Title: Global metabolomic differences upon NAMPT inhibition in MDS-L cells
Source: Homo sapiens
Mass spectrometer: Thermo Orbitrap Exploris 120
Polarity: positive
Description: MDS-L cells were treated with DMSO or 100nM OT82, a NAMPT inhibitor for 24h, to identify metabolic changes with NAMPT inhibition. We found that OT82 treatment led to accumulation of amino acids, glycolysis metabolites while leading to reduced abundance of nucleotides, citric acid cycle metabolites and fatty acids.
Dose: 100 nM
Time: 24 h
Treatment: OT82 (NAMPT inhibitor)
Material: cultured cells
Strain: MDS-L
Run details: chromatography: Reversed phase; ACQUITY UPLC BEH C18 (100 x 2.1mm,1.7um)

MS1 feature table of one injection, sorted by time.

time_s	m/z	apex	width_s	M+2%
107	881.334	1.7e5	1	-
107	932.826	1.5e5	1	-
107	225.110	1.2e5	3	-
108	476.307	2.9e5	1	-
108	910.089	1.9e5	1	-
108	829.844	3.7e5	1	-
108	829.701	3.5e5	1	-
108	893.447	3.4e5	1	-
108	893.755	2.7e5	2	-
108	829.915	2.4e5	2	-
108	893.678	2.1e5	1	-
109	893.602	2.4e5	2	-
109	361.222	2.4e5	83	-
109	112.519	2.1e5	6	-
109	114.092	3.3e5	2	-
109	829.985	2.6e5	2	-
109	774.522	2.0e5	2	-
109	805.275	3.5e5	2	-
109	701.494	2.6e5	1	-
110	363.238	2.4e5	2	-
110	385.220	2.2e5	2	-
110	213.142	4.9e5	2	-
110	218.211	3.6e5	1	-
110	113.096	3.2e5	1	-
110	110.522	2.5e5	6	-
110	112.520	2.6e5	2	-
110	108.518	2.1e5	9	-
110	77.999	1.4e5	16	-
110	144.066	1.3e5	11	-
110	124.039	1.0e5	6	-
111	73.065	2.5e5	2	-
111	111.039	1.8e5	3	-
111	98.984	1.6e5	9	-
111	285.131	1.3e5	1	-
111	240.181	4.2e5	2	-
111	94.045	3.6e5	7	-
111	245.136	3.3e5	1	-
111	110.522	2.9e5	1	-
111	257.168	1.5e5	2	-
111	91.006	1.4e5	7	-
111	169.086	1.2e5	2	-
111	405.239	1.1e5	14	-
111	143.034	1.1e5	5	-
111	99.014	2.9e5	1	-
111	325.126	1.0e5	3	-
111	344.215	7.5e4	11	-
111	235.094	6.9e4	6	-
111	355.064	3.4e5	2	-
111	321.131	1.6e5	2	-
111	128.904	7.9e4	9	-
111	253.105	7.4e4	2	-
112	194.115	2.3e5	2	-
112	209.115	1.8e5	2	-
112	271.115	1.5e5	4	-
112	441.246	1.0e5	3	-
112	109.515	1.0e5	5	-
112	102.536	8.1e4	2	-
112	114.055	7.7e4	4	-
112	375.099	1.8e5	2	-
112	265.104	1.1e5	4	-
112	311.146	1.0e5	5	-
112	237.109	8.1e4	3	-
112	491.288	1.9e5	1	-
112	160.043	9.5e4	2	-
112	78.999	9.1e4	7	-
112	174.953	7.2e4	14	-
112	172.977	6.7e4	9	-
112	161.970	6.4e4	11	-
113	251.185	4.9e5	2	-
113	101.509	1.9e5	9	-
113	160.984	6.0e4	7	-
113	185.989	5.8e4	11	-
113	185.081	5.8e4	5	-
113	145.122	1.8e5	2	-
113	133.975	1.4e5	9	-
113	116.071	1.1e5	11	-
113	360.751	1.1e5	2	-
113	116.053	8.3e4	1	-
113	130.050	7.2e4	12	-
113	179.107	7.1e4	2	-
113	225.112	5.4e4	4	-
113	117.960	3.5e5	11	-
113	271.151	3.1e5	2	-
113	172.956	2.3e5	15	-
113	174.957	1.8e5	11	-
113	730.266	9.4e4	3	-
113	81.070	9.2e4	2	-
113	277.105	6.5e4	3	-
113	113.060	6.1e4	9	-
113	213.112	5.9e4	4	-
113	236.957	5.9e4	5	-
113	123.055	5.1e4	8	-
113	89.008	2.8e5	12	-
113	426.218	2.6e5	21	-
113	177.164	7.4e4	2	-
113	69.070	7.2e4	8	-
113	92.504	7.2e4	7	-
113	155.993	5.7e4	5	-
113	118.050	5.6e4	6	-
113	95.086	4.4e4	2	-
114	99.014	3.6e5	3	-
114	262.238	3.6e5	1	-
114	198.149	2.2e5	1	-
114	253.177	1.6e5	1	-
114	238.141	1.3e5	1	-
114	216.159	1.3e5	1	-
114	187.096	1.1e5	4	-
114	135.970	7.2e4	6	-
114	87.004	6.7e4	5	-
114	165.091	6.0e4	6	-
114	125.096	6.0e4	5	-
114	456.126	3.2e5	2	-
114	97.065	2.6e5	3	-
114	334.186	1.8e5	2	-
114	299.149	1.6e5	4	-
114	203.085	1.5e5	1	-
114	879.317	1.2e5	6	-
114	362.217	1.0e5	2	-
114	113.528	8.8e4	9	-
114	143.959	8.7e4	12	-
114	357.152	7.3e4	2	-
114	259.154	6.3e4	10	-
114	260.222	2.6e5	1	-
114	267.156	1.6e5	3	-
114	203.081	1.6e5	1	-
114	167.999	1.6e5	13	-
114	251.125	1.4e5	4	-
114	207.159	9.7e4	4	-
114	116.524	9.5e4	5	-
114	128.107	7.2e4	5	-
114	223.094	4.8e4	1	-
114	150.996	4.5e4	5	-
114	229.141	4.2e5	3	-
114	112.520	3.9e5	11	-
114	244.227	2.0e5	1	-
114	876.719	1.9e5	6	-
114	345.227	1.4e5	3	-
114	101.012	9.6e4	8	-
114	343.174	6.9e4	3	-
114	176.952	6.7e4	8	-
114	313.163	6.3e4	5	-
114	142.991	5.9e4	8	-
114	227.164	5.6e4	2	-
114	530.325	3.7e4	2	-
115	158.986	3.4e5	11	-
115	118.528	2.6e5	18	-
115	195.993	2.4e5	16	-
115	119.528	2.1e5	12	-
115	153.993	1.1e5	7	-
115	199.169	9.9e4	3	-
115	265.141	6.2e4	4	-
115	208.131	5.0e4	1	-
115	183.988	5.0e4	3	-
115	181.996	4.3e4	2	-
115	383.168	4.1e4	3	-
115	239.089	1.8e5	3	-
115	279.120	1.7e5	3	-
115	302.196	9.0e4	2	-
115	274.165	9.0e4	3	-
115	188.979	6.2e4	11	-
115	281.172	4.3e4	3	-
115	193.122	3.6e4	1	-
115	271.227	3.4e4	3	-
115	309.227	3.6e5	2	-
115	131.974	2.1e5	15	-
115	140.996	1.3e5	12	-
115	90.008	1.3e5	4	-
115	293.136	1.1e5	6	-
115	167.055	8.3e4	3	-
115	882.917	8.3e4	5	-
115	184.485	7.9e4	6	-
115	309.131	6.7e4	5	-
115	171.102	5.2e4	5	-
115	128.071	4.6e4	2	-
115	238.907	3.5e4	2	-
116	186.981	3.6e5	14	-
116	425.177	3.4e5	1	-
116	107.070	1.3e5	2	-
116	877.118	9.1e4	3	-
116	177.127	6.7e4	1	-
116	207.099	5.9e4	5	-
116	351.142	5.4e4	5	-
116	89.060	5.2e4	2	-
116	80.948	4.9e4	3	-
116	730.767	4.8e4	3	-
116	283.263	4.2e4	4	-
116	215.983	3.7e4	3	-
116	132.035	1.3e5	9	-
116	167.107	8.6e4	8	-
116	153.091	8.0e4	3	-
116	179.106	7.0e4	4	-
116	149.045	7.0e4	2	-
116	101.060	4.1e4	3	-
116	91.505	4.3e5	15	-
116	876.519	3.8e5	7	-
116	212.165	3.0e5	2	-
116	230.175	2.3e5	1	-
116	252.157	1.7e5	2	-
116	199.094	1.7e5	2	-
116	279.156	1.7e5	4	-
116	257.136	1.4e5	2	-
116	154.967	6.1e4	13	-
116	69.994	5.9e4	6	-
116	241.204	5.5e4	2	-
116	102.509	5.3e4	3	-
116	142.123	4.6e4	3	-
116	327.142	4.3e4	2	-
116	876.118	4.9e5	7	-
116	876.318	4.7e5	6	-
116	875.917	4.6e5	6	-
116	141.983	2.8e5	11	-
116	367.209	2.3e5	3	-
116	178.991	1.1e5	11	-
116	337.162	7.2e4	8	-
116	283.153	7.0e4	3	-
116	466.329	6.4e4	8	-
116	348.202	5.2e4	2	-
117	353.157	2.1e5	3	-
117	303.120	1.8e5	3	-
117	329.194	1.7e5	2	-
117	544.340	1.7e5	4	-
117	211.169	1.4e5	2	-
117	90.008	1.4e5	8	-
117	327.217	1.2e5	2	-
117	181.988	9.5e4	10	-
117	882.717	8.9e4	5	-
117	193.159	5.6e4	1	-
117	123.081	4.2e4	2	-
117	132.531	4.5e5	11	-
117	875.717	1.8e5	6	-
117	165.991	1.4e5	12	-
117	698.391	1.2e5	2	-
117	371.241	7.5e4	2	-
117	249.110	7.5e4	6	-
117	217.081	7.3e4	2	-
117	167.986	7.0e4	9	-
117	270.064	5.8e4	2	-
117	730.433	5.5e4	6	-
117	237.148	5.3e4	1	-
117	233.078	2.9e5	2	-
117	522.356	2.1e5	4	-
117	239.125	8.0e4	1	-
117	223.130	7.3e4	5	-
117	365.157	6.7e4	6	-
117	224.989	6.2e4	11	-
117	268.063	5.5e4	1	-
117	153.127	4.5e4	2	-
117	207.018	4.4e5	11	-
117	129.127	3.5e5	2	-
117	205.060	3.3e5	2	-
117	281.139	1.9e5	2	-
117	114.017	1.8e5	10	-
117	296.256	1.6e5	1	-
117	155.047	1.4e5	2	-
117	365.194	9.7e4	11	-
117	878.915	8.1e4	3	-
117	318.300	7.5e4	2	-
117	155.993	6.8e4	3	-
117	353.194	6.0e4	9	-
117	301.285	5.9e4	2	-
117	397.184	4.6e4	6	-
118	367.132	4.9e5	2	-
118	237.043	1.3e5	2	-
118	143.107	9.8e4	7	-
118	325.162	8.2e4	9	-
118	401.761	6.4e4	9	-
118	185.997	5.1e4	9	-
118	330.228	4.8e4	2	-
118	503.297	4.7e4	2	-
118	255.120	4.5e4	1	-
118	215.530	4.9e5	2	-
118	236.043	4.1e5	2	-
118	379.070	4.1e5	2	-
118	216.530	3.6e5	2	-
118	217.527	1.8e5	1	-
118	200.165	1.7e5	2	-
118	216.196	1.2e5	1	-
118	437.029	1.0e5	2	-
118	114.037	1.0e5	1	-
118	352.133	9.9e4	1	-
118	298.016	9.6e4	2	-
118	323.146	9.2e4	8	-
118	307.151	9.1e4	6	-
118	447.058	8.6e4	2	-
118	204.022	8.3e4	2	-
118	435.031	8.0e4	2	-
118	238.178	7.9e4	1	-
118	318.228	6.2e4	2	-
118	161.096	6.1e4	2	-
118	346.222	4.9e4	6	-
118	120.089	4.3e4	4	-
118	222.146	2.6e5	2	-
118	385.183	1.4e5	2	-
118	384.296	1.4e5	2	-
118	184.002	1.4e5	11	-
118	380.164	1.1e5	2	-
118	287.183	1.0e5	2	-
118	879.116	1.0e5	4	-
118	879.517	8.9e4	6	-
118	879.718	8.0e4	6	-
118	413.266	7.3e4	8	-
118	369.189	6.2e4	10	-
118	305.136	5.5e4	6	-
118	363.178	5.1e4	8	-
118	323.183	5.0e4	8	-
118	265.201	4.7e4	1	-
118	318.191	4.6e4	2	-
118	395.205	4.1e4	2	-
118	285.169	3.9e4	2	-
118	193.122	3.8e4	1	-
119	223.988	4.6e5	20	-
119	389.251	3.5e5	2	-
119	119.014	3.0e5	12	-
119	295.152	2.5e5	3	-
119	362.218	2.5e5	2	-
119	480.309	1.9e5	3	-
119	327.180	1.7e5	2	-
119	209.013	1.7e5	11	-
119	269.139	1.1e5	8	-
119	383.204	9.2e4	12	-
119	207.124	7.3e4	2	-
119	181.122	6.6e4	5	-
119	394.242	5.4e4	6	-
119	225.149	4.9e4	11	-
119	455.225	4.7e4	1	-
119	397.238	4.5e4	2	-
119	215.128	4.5e4	4	-
119	143.981	4.3e4	6	-
119	135.081	1.3e5	2	-
119	383.147	1.0e5	3	-
119	133.530	7.7e4	11	-
119	705.527	7.7e4	11	-
119	198.185	7.5e4	1	-
119	379.173	5.9e4	6	-
119	811.669	5.4e4	8	-
119	267.159	3.9e4	5	-
119	409.220	3.6e4	3	-
119	387.274	2.7e5	2	-
119	405.285	2.1e5	2	-
119	390.248	1.7e5	3	-
119	87.081	1.4e5	3	-
119	253.144	8.9e4	3	-
119	141.091	7.8e4	5	-
119	443.241	5.7e4	2	-
119	87.004	5.0e4	5	-
119	118.050	3.9e4	2	-
119	283.263	3.8e4	4	-
119	200.134	3.1e4	2	-
119	171.149	3.1e5	17	-
119	200.237	1.3e5	3	-
119	304.285	8.6e4	2	-
119	422.311	8.4e4	2	-
119	494.324	6.9e4	3	-
119	450.343	6.0e4	1	-
119	155.993	4.5e4	3	-
119	128.071	3.8e4	4	-
119	770.606	3.7e4	2	-
120	244.264	3.8e5	2	-
120	401.266	1.3e5	6	-
120	731.607	1.0e5	10	-
120	391.284	9.2e4	12	-
120	277.141	7.4e4	8	-
120	297.167	6.9e4	4	-
120	109.524	5.6e4	5	-
120	349.162	5.5e4	9	-
120	256.263	5.1e4	2	-
120	319.152	4.9e4	4	-
120	239.164	4.3e4	7	-
120	313.162	4.2e4	3	-
120	114.055	3.8e4	3	-
120	423.199	3.6e4	3	-
120	388.270	2.9e4	2	-
120	99.014	2.9e5	9	-
120	701.560	1.1e5	12	-
120	351.178	8.2e4	8	-
120	321.167	7.4e4	5	-
120	689.560	7.0e4	11	-
120	437.178	6.6e4	3	-
120	237.149	5.6e4	4	-
120	133.033	5.5e4	6	-
120	334.223	5.1e4	4	-
120	199.130	3.2e5	2	-
120	315.178	1.1e5	2	-
120	387.235	8.8e4	2	-
120	676.547	7.3e4	12	-
120	221.115	7.3e4	6	-
120	336.278	3.8e4	4	-
120	101.012	3.7e4	2	-
120	722.512	3.2e4	3	-
120	109.023	4.8e5	17	-
120	272.295	2.7e5	2	-
120	258.170	8.0e4	4	-
120	298.274	6.8e4	1	-
120	453.189	6.7e4	3	-
120	123.081	5.2e4	2	-
120	184.485	5.1e4	4	-
120	76.039	4.2e4	2	-
120	316.212	3.7e4	4	-
120	545.343	3.5e4	2	-
121	257.057	2.2e5	1	-
